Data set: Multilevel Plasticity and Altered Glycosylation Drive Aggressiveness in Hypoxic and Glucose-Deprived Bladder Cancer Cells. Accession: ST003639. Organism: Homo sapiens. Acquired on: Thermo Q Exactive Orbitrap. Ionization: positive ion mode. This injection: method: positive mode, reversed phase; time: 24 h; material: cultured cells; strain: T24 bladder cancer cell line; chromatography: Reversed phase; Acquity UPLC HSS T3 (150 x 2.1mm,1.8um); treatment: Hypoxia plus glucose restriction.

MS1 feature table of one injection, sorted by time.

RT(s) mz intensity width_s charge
686 491.4442 5.4e4 12 -
687 579.4586 2.5e5 313 1
687 664.4558 8.4e4 56 -
687 560.5178 6.4e4 13 -
688 806.5669 1.8e5 110 -
688 551.4275 9.5e4 196 -
688 488.4249 9.1e4 301 -
688 534.4588 7.3e4 78 -
688 579.5148 6.4e4 44 -
688 910.2346 5.1e4 12 -
688 632.5423 4.8e4 16 -
688 139.0611 4.8e4 16 -
690 530.4470 2.1e5 236 -
690 568.4624 1.9e5 312 -
690 564.4814 1.1e5 305 -
690 130.1227 1.1e5 45 -
690 575.4836 9.0e4 306 -
690 449.3973 5.5e4 74 -
691 589.5000 7.2e4 305 -
691 465.4286 5.9e4 15 -
692 505.4432 3.1e5 226 -
692 507.5133 2.1e5 309 -
692 518.4474 1.7e5 207 -
692 250.9876 5.9e4 16 -
692 773.5860 5.9e4 80 -
692 206.0998 5.3e4 19 -
694 498.4783 1.3e5 248 -
694 539.4829 1.2e5 310 -
694 429.3724 1.1e5 9 -
694 692.5219 9.4e4 113 -
694 512.4764 5.9e4 16 -
694 214.1261 5.8e4 38 -
694 150.0861 5.6e4 129 -
694 256.2635 5.4e4 13 -
694 537.1654 4.7e4 27 -
695 554.4961 2.4e5 316 -
695 249.1848 1.3e5 7 -
695 833.5853 7.8e4 105 -
695 306.2425 7.1e4 379 -
695 133.1014 6.1e4 7 -
